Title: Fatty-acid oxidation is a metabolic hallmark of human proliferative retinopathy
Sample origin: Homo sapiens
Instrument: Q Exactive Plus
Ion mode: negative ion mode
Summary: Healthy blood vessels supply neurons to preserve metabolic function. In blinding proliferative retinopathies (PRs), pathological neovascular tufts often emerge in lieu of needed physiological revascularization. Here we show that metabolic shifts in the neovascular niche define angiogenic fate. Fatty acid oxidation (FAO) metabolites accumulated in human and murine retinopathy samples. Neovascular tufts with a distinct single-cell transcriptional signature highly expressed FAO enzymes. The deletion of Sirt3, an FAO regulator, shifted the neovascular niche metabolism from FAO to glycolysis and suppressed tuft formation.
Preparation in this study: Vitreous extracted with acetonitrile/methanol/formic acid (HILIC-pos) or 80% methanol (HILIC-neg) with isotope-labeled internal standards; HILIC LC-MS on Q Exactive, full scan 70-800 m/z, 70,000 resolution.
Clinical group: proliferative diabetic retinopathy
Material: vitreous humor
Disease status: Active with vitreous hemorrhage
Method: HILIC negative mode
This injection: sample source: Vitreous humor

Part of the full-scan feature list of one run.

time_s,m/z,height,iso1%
796,172.952,3.1e5,-
796,89.024,1.1e6,-
796,136.991,3.3e5,-
796,76.970,1.3e6,-
796,142.017,2.4e5,-
799,172.951,3.7e5,-
800,172.950,3.6e5,-
802,89.024,1.2e6,-
802,161.046,1.6e5,-
803,136.991,3.4e5,-
804,141.017,1.7e6,-
804,76.970,1.4e6,-
804,95.980,4.3e5,-
804,354.855,1.4e5,-
804,120.022,3.0e5,-
805,141.017,1.7e6,-
805,212.065,1.4e5,-
806,89.024,1.0e6,-
806,364.562,1.6e5,-
807,172.951,3.9e5,-
807,212.065,1.5e5,-
808,120.022,2.6e5,-
808,141.017,1.6e6,-
809,136.991,3.7e5,-
809,172.952,3.2e5,-
809,141.017,1.6e6,-
809,76.970,1.3e6,-
810,89.024,1.2e6,-
812,172.950,3.5e5,-
812,76.970,1.3e6,-
812,89.024,1.1e6,-
814,76.970,1.3e6,-
815,120.022,2.6e5,-
815,89.024,1.2e6,-
816,161.046,1.7e5,-
816,76.970,1.4e6,-
820,212.067,1.4e5,-
821,141.017,1.6e6,-
821,89.024,1.1e6,-
821,76.970,1.4e6,-
823,76.970,1.4e6,-
823,136.991,3.5e5,-
825,76.970,1.3e6,-
825,95.980,4.1e5,-
825,120.022,2.7e5,-
826,89.024,1.2e6,-
826,141.017,1.6e6,-
826,313.931,6.2e5,-
826,172.952,3.7e5,-
826,88.988,1.5e5,-
827,136.991,3.7e5,-
829,89.024,1.2e6,-
829,172.950,3.6e5,-
830,243.034,4.4e5,54
830,172.951,4.4e5,-
830,365.556,2.4e5,-
831,237.030,1.7e5,-
831,365.054,5.6e5,-
832,172.951,4.0e5,-
832,410.585,3.8e5,-
832,213.707,1.6e5,-
832,136.991,4.2e5,-
833,156.999,1.7e5,-
833,228.370,2.9e5,39
834,89.024,1.2e6,-
834,116.929,4.0e5,-
834,141.017,1.4e6,-
834,237.365,1.5e5,-
834,209.041,1.4e5,-
835,95.980,5.4e5,-
835,273.053,2.4e5,-
835,364.562,1.4e5,-
835,155.947,8.7e5,-
835,410.083,6.1e5,-
836,199.044,1.5e5,-
837,258.390,1.5e5,-
837,172.951,3.8e5,-
837,212.064,2.3e5,-
837,155.947,8.4e5,-
838,156.001,2.7e5,-
838,273.387,1.6e5,-
839,89.025,1.3e6,-
839,95.980,5.9e5,-
839,117.019,1.4e5,-
840,172.950,4.0e5,-
841,141.017,1.7e6,-
841,89.024,1.3e6,-
841,172.966,4.5e5,-
841,173.961,1.8e5,-
842,141.017,1.6e6,-
843,89.024,1.4e6,-
845,119.017,3.9e5,-
845,177.040,5.5e5,-
846,141.017,1.5e6,-
846,173.009,4.3e5,-
846,173.961,1.5e5,-
846,89.024,1.5e6,-
846,108.996,7.5e5,-
848,141.017,1.6e6,-
848,96.977,3.6e5,-
